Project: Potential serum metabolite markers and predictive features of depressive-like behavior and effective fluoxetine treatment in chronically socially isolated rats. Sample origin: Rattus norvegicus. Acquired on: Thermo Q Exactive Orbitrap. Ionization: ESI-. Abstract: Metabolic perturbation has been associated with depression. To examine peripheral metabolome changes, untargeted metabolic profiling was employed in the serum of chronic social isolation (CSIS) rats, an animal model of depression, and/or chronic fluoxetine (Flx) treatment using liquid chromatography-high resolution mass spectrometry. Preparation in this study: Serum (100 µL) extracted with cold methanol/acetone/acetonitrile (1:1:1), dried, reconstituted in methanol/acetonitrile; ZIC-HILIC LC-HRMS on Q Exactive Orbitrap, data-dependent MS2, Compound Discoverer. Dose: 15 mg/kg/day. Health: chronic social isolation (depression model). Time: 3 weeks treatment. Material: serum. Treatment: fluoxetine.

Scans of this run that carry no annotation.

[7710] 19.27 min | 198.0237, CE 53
{"mz": [121.9980,95.5116,68.9800,66.8852,65.5401,54.3229,53.2235],
 "abundance": [100,84,81,97,88,78,89]}

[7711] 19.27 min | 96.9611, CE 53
{"mz": [96.9613,79.9579,78.9594,59.0779],
 "abundance": [100,23,86,13]}

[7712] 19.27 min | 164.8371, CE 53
{"mz": [109.0853,99.7143,75.1337,71.8853,50.4930,50.1441],
 "abundance": [86,99,100,94,70,72]}

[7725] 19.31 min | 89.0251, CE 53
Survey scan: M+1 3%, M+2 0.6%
{"mz": [89.0251,87.0094,71.0139],
 "abundance": [100,2,3]}

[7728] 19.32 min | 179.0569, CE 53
{"mz": [172.9645,140.1790,109.0606,57.9754],
 "abundance": [93,99,91,100]}

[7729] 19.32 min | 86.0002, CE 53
{"mz": [85.9999,84.2428,72.2453,51.4477,51.1462],
 "abundance": [100,52,54,42,51]}

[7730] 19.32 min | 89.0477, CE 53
{"mz": [87.0092,71.0138],
 "abundance": [76,100]}

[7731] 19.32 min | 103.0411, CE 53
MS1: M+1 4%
{"mz": [81.6481,81.5244,73.2137,68.2297,59.0137,53.6970],
 "abundance": [100,94,92,98,94,75]}

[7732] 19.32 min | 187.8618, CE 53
{"mz": [170.5716,141.7616,123.8186,109.2718,97.6193,88.9038,80.5039,78.9536,69.1042,66.4673],
 "abundance": [85,100,82,87,78,83,97,69,70,68]}

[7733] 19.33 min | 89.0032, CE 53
{"mz": [87.0095,71.0139],
 "abundance": [64,100]}

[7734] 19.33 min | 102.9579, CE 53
{"mz": [73.0297,59.0137,57.0345,55.9231],
 "abundance": [39,100,46,29]}

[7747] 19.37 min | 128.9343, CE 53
{"mz": [84.9436,77.7432,60.5057,55.3689,53.1209],
 "abundance": [100,53,53,49,47]}

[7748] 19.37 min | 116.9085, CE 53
{"mz": [99.9268,93.3971,73.0297,63.1520,51.6614,50.1203],
 "abundance": [100,24,25,20,20,18]}

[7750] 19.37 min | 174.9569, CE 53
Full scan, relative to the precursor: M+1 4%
{"mz": [146.9627,118.9678,90.9723,55.9508,54.0757],
 "abundance": [100,70,42,15,13]}

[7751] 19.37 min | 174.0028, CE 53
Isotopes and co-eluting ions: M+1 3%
{"mz": [171.5022,76.5195,61.9883,61.8900,56.8944],
 "abundance": [7,6,100,5,6]}

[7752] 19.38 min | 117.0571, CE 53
{"mz": [103.0682,99.9273,91.9761,73.0294,71.0503],
 "abundance": [44,100,43,46,71]}

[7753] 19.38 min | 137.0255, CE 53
{"mz": [93.0354,68.8985,58.0191],
 "abundance": [100,14,12]}

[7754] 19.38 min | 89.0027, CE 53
{"mz": [87.0093,72.9931,71.0138],
 "abundance": [65,22,100]}

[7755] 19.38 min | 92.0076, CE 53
{"mz": [73.9851,51.7783],
 "abundance": [91,100]}

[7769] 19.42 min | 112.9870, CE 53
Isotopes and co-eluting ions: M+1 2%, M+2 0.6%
{"mz": [68.9958,60.4499,56.9199,55.8700,55.4928,53.2398],
 "abundance": [100,11,12,11,12,11]}

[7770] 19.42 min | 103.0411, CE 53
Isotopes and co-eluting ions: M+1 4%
{"mz": [103.0414,94.0759,91.9766,73.0297,59.0137,57.9973,57.0343],
 "abundance": [100,33,33,100,99,31,85]}

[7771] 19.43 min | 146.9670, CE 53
{"mz": [100.6797,89.0249,83.2099,79.9778,61.9883,59.1265],
 "abundance": [4,6,4,4,100,4]}

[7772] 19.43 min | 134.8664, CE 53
{"mz": [134.8668,102.6227,83.0886,69.1048,67.7296,65.4379,61.6811,58.9183],
 "abundance": [100,12,13,11,11,11,12,11]}

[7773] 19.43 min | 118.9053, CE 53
{"mz": [91.9755,65.8383,57.3053,53.2367,51.1071],
 "abundance": [100,79,66,73,72]}

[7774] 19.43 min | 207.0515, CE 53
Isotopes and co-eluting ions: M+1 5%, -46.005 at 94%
{"mz": [157.0776,124.4004,94.7667,67.7345,67.5687,58.9742],
 "abundance": [87,100,74,73,86,69]}

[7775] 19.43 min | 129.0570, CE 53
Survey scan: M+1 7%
{"mz": [94.0913,87.0461,85.0664,66.4175,60.4382,52.0914,50.3258],
 "abundance": [42,50,100,47,38,39,40]}

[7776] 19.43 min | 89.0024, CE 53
{"mz": [87.0095,71.0140],
 "abundance": [74,100]}

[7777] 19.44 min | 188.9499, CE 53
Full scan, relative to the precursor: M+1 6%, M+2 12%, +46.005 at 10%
{"mz": [175.4767,134.4333,127.7208,103.1593,68.8581,59.8535,55.9915,55.7912,53.4580,53.1624],
 "abundance": [97,100,78,79,90,84,80,83,70,66]}

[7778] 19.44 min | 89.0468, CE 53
{"mz": [87.0093,71.0139],
 "abundance": [77,100]}

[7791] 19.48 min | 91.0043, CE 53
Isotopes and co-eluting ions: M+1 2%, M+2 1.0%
{"mz": [81.3710,51.6370,50.6784],
 "abundance": [100,84,80]}

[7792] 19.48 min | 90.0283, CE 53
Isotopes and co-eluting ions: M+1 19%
{"mz": [90.0284,75.9286,74.0430,70.6812,64.3535,56.2252,56.1289,53.4831,51.8108],
 "abundance": [100,4,4,4,5,3,4,4,4]}

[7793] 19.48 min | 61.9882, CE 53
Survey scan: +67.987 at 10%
{"mz": [61.9883],
 "abundance": [100]}

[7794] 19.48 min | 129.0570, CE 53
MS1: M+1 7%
{"mz": [104.4808,84.9438,68.3349,66.6288,63.3405,53.7447],
 "abundance": [43,100,44,41,44,38]}

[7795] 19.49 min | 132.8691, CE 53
{"mz": [132.8691,109.4712,88.1418,81.5353,77.7075,75.6964,69.2248],
 "abundance": [100,9,8,10,7,8,8]}

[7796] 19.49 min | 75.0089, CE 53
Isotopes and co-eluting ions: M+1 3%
{"mz": [75.0091,73.3404,66.2254,64.2753,63.3343],
 "abundance": [100,8,11,10,9]}

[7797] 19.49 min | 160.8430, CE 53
{"mz": [160.8436,73.0297],
 "abundance": [100,67]}

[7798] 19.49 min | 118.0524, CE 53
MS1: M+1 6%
{"mz": [97.1869,89.8402,80.7543,61.1577],
 "abundance": [92,100,100,85]}

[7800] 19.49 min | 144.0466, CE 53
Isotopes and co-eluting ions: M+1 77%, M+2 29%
{"mz": [144.0470,91.9740,86.6579,69.6113,69.2295],
 "abundance": [100,80,71,67,64]}

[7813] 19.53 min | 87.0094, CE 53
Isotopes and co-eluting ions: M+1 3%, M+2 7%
{"mz": [87.0092,51.4738],
 "abundance": [100,19]}

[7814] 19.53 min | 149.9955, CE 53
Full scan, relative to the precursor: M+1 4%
{"mz": [96.8000,86.5601,73.6464,69.8417,68.5831,67.8534,67.7461,60.9553,52.3143,50.2133],
 "abundance": [100,82,72,81,86,80,81,69,59,92]}

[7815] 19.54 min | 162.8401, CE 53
{"mz": [162.8404,137.9956,127.0076,95.3614,64.7683,60.2365],
 "abundance": [100,32,27,32,26,28]}

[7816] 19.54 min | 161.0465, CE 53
{"mz": [97.4322,93.1993,73.6979,73.0297],
 "abundance": [80,76,85,100]}

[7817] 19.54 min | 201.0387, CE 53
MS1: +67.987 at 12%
{"mz": [172.5738,166.6577,136.6995,117.3493,115.9264,109.2031,96.1202,89.0251,64.2938,59.6783],
 "abundance": [22,18,19,17,20,17,18,100,15,16]}

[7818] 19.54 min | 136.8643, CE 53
{"mz": [136.8636,128.9312,113.9061,107.9114,93.0355,86.0349],
 "abundance": [48,26,26,26,100,22]}

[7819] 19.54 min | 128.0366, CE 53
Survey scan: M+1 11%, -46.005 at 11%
{"mz": [128.0369,120.1761,98.3858,95.2764,87.6161,72.7301,72.4788,66.7110,60.4361],
 "abundance": [100,41,50,41,41,37,39,42,39]}

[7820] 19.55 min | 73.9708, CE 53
{"mz": [73.9709,64.3891,64.1934,61.1843,53.5328],
 "abundance": [100,87,79,90,79]}

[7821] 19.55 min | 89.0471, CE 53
{"mz": [87.0095,71.0140],
 "abundance": [63,100]}

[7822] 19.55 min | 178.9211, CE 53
{"mz": [172.0579,113.0162,90.3857,77.4670,71.2032,58.8819,57.9753,56.7800,52.7071],
 "abundance": [81,82,88,87,83,81,100,78,73]}

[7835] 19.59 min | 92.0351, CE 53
{"mz": [92.0353,63.4040,54.3793],
 "abundance": [100,6,6]}

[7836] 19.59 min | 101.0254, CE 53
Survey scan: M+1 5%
{"mz": [101.0253,83.9630,73.0296,71.0139,59.0136],
 "abundance": [74,52,60,56,100]}

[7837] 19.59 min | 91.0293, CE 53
{"mz": [91.0295,79.3616,60.3483,52.0176,51.9331],
 "abundance": [100,27,23,26,24]}

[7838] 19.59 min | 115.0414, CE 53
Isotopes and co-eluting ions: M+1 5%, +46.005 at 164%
{"mz": [66.4216,65.9673,53.3629],
 "abundance": [100,94,91]}

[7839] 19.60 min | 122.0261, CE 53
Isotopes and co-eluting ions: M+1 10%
{"mz": [120.0775,94.0307,69.0970,66.0349,65.0556,61.9883],
 "abundance": [43,57,35,46,30,100]}

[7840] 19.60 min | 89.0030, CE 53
{"mz": [87.0093,72.9932,71.0139],
 "abundance": [66,22,100]}

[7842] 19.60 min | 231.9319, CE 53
{"mz": [224.3858,174.3137,100.3799,74.5185,69.0013,55.4489,55.3728,52.9172],
 "abundance": [99,100,95,84,94,76,74,80]}

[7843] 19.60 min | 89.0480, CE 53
{"mz": [87.0094,71.0140],
 "abundance": [66,100]}

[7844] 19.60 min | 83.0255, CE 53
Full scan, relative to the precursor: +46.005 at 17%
{"mz": [83.0254,53.9553,53.2143,50.7884],
 "abundance": [100,32,32,31]}

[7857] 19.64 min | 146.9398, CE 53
{"mz": [112.1160,102.9499,89.0251,76.0959,61.9882],
 "abundance": [5,5,6,5,100]}

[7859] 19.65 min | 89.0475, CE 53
{"mz": [87.0094,72.9930,71.0139],
 "abundance": [65,25,100]}

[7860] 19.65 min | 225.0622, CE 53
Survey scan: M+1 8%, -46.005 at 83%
{"mz": [177.6934,165.4661,161.5614,52.3373],
 "abundance": [97,86,100,72]}

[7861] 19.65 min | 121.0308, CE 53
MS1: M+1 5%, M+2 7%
{"mz": [121.0309,115.2513,81.8634,71.2781,66.2763,62.5926,62.3027,60.5119,57.4104],
 "abundance": [100,22,20,20,19,23,20,17,16]}

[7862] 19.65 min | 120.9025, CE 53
{"mz": [116.1532,95.8654,68.9413,50.0665],
 "abundance": [100,89,74,67]}

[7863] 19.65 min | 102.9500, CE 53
{"mz": [73.0297,71.0775,59.0137,57.0344,56.9755],
 "abundance": [67,34,100,90,29]}

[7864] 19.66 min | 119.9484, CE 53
{"mz": [88.8736,86.0846,82.9176,61.9882,54.9879],
 "abundance": [22,20,25,100,17]}

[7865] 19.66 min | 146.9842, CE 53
{"mz": [128.8729,102.9500,90.9721,89.0251,87.9258,61.9883],
 "abundance": [5,5,4,4,6,100]}

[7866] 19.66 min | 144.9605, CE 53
{"mz": [135.8215,116.9688,68.9768,67.1322,62.7261,58.5250,54.1289],
 "abundance": [100,97,81,93,85,76,84]}

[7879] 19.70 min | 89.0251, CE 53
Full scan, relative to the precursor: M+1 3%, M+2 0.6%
{"mz": [89.0251,87.0093,71.0140],
 "abundance": [100,2,3]}

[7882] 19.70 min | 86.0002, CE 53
{"mz": [86.0002,78.6716,56.2915,54.0641],
 "abundance": [100,65,52,66]}

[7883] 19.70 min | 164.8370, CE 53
{"mz": [78.1392,64.6873,56.6603,56.0988],
 "abundance": [100,81,87,88]}

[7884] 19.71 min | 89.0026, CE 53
{"mz": [87.0095,71.0140],
 "abundance": [61,100]}

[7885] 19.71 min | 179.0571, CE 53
{"mz": [154.6234,146.4804,133.4760,83.8504,63.0256,62.4993,53.3557],
 "abundance": [94,100,92,93,78,77,83]}

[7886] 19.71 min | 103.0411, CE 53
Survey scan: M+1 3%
{"mz": [87.7338,78.8377],
 "abundance": [92,100]}

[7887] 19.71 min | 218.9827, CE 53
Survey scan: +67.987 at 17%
{"mz": [97.8640,89.0251,82.0770,81.9295,50.9977],
 "abundance": [90,86,100,81,72]}

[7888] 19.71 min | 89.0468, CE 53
{"mz": [87.0093,71.0139],
 "abundance": [61,100]}

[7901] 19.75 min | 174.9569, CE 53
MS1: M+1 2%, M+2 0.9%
{"mz": [174.9551,146.9626,118.9677,108.8479,91.1208,90.9722,51.9129],
 "abundance": [9,96,100,7,7,54,7]}

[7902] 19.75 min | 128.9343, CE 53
{"mz": [127.0092,116.0070,97.8136,95.6945,84.9437,70.3152,66.6541],
 "abundance": [52,49,45,50,100,48,39]}

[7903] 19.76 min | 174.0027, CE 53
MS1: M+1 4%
{"mz": [90.0711,89.9268,89.0254,61.9883],
 "abundance": [5,4,7,100]}

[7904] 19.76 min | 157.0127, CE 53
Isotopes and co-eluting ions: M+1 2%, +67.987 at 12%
{"mz": [126.6877,105.9351,89.0252,71.4226,64.0745,61.8100],
 "abundance": [17,16,100,15,16,14]}

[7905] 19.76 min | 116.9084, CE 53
{"mz": [107.9914,99.9268,86.0186,73.0294,71.0503,66.9508],
 "abundance": [35,100,43,40,48,36]}

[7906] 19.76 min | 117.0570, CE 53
{"mz": [117.0572,99.9272,73.0297],
 "abundance": [83,100,87]}

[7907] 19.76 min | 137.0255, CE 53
{"mz": [115.1509,113.1220,100.9711,93.0354,74.0568,52.0128],
 "abundance": [18,14,16,100,13,13]}

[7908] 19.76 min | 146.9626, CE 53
{"mz": [90.9720,89.0253,75.9780,61.9883,57.0448],
 "abundance": [4,8,4,100,4]}

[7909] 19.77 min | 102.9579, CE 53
{"mz": [91.9732,73.0296,59.0137,57.0344,54.9515],
 "abundance": [42,89,100,59,35]}

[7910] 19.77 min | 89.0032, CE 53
{"mz": [87.0094,72.9930,71.0139],
 "abundance": [78,25,100]}

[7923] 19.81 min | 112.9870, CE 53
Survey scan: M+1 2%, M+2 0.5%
{"mz": [80.7824,68.9958,62.1734,61.4808],
 "abundance": [14,100,12,13]}

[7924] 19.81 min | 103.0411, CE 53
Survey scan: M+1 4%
{"mz": [103.0412,73.0297,59.0137,57.0344],
 "abundance": [100,41,76,50]}

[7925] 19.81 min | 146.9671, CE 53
{"mz": [121.6859,89.0251,61.9884,56.4463,53.9047],
 "abundance": [4,8,100,3,3]}

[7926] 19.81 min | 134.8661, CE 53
{"mz": [134.8667,93.4152,89.6551,89.0249,80.8397,77.2771,53.0733],
 "abundance": [100,12,10,15,9,10,10]}

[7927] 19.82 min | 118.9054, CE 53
{"mz": [107.7992,101.3190,93.9842,92.2649,76.3639,52.3103,50.1664],
 "abundance": [100,79,92,86,87,76,76]}

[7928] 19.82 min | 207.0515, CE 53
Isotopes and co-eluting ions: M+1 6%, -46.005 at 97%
{"mz": [144.2617,138.1753,112.7489,104.5052,71.8284,71.0088,67.5789,62.3581,52.7348,51.7328],
 "abundance": [100,80,83,85,68,81,82,75,73,85]}

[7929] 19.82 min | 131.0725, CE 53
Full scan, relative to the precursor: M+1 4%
{"mz": [131.0726,85.0663,73.1756,60.5964,53.3337],
 "abundance": [56,100,37,43,40]}

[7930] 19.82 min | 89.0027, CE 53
{"mz": [87.0094,71.0138],
 "abundance": [68,100]}

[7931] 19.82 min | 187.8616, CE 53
{"mz": [97.6840,94.5563,81.7610,66.6266,61.9884,54.4818,51.7389],
 "abundance": [91,93,82,100,93,84,82]}

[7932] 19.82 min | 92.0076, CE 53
{"mz": [75.7893,75.5224,57.9072],
 "abundance": [100,84,99]}

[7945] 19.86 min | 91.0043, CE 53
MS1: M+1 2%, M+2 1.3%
{"mz": [83.4539,78.5623,76.1273,67.3616,63.3400,52.9038],
 "abundance": [100,93,90,92,83,87]}

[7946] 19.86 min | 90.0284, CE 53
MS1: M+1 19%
{"mz": [90.0284,70.0070,60.7703,56.2650],
 "abundance": [100,3,3,3]}

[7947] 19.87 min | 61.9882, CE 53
{"mz": [61.9884],
 "abundance": [100]}

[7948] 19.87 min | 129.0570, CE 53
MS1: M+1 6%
{"mz": [91.9908,84.9437,76.5830,69.6122],
 "abundance": [51,100,49,41]}

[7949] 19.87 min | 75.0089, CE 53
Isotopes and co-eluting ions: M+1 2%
{"mz": [75.0090,56.5214,52.8850],
 "abundance": [100,9,9]}

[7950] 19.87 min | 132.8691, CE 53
{"mz": [132.8691,102.9209,78.5032,69.2083,59.1874,50.0329],
 "abundance": [100,15,14,12,12,14]}
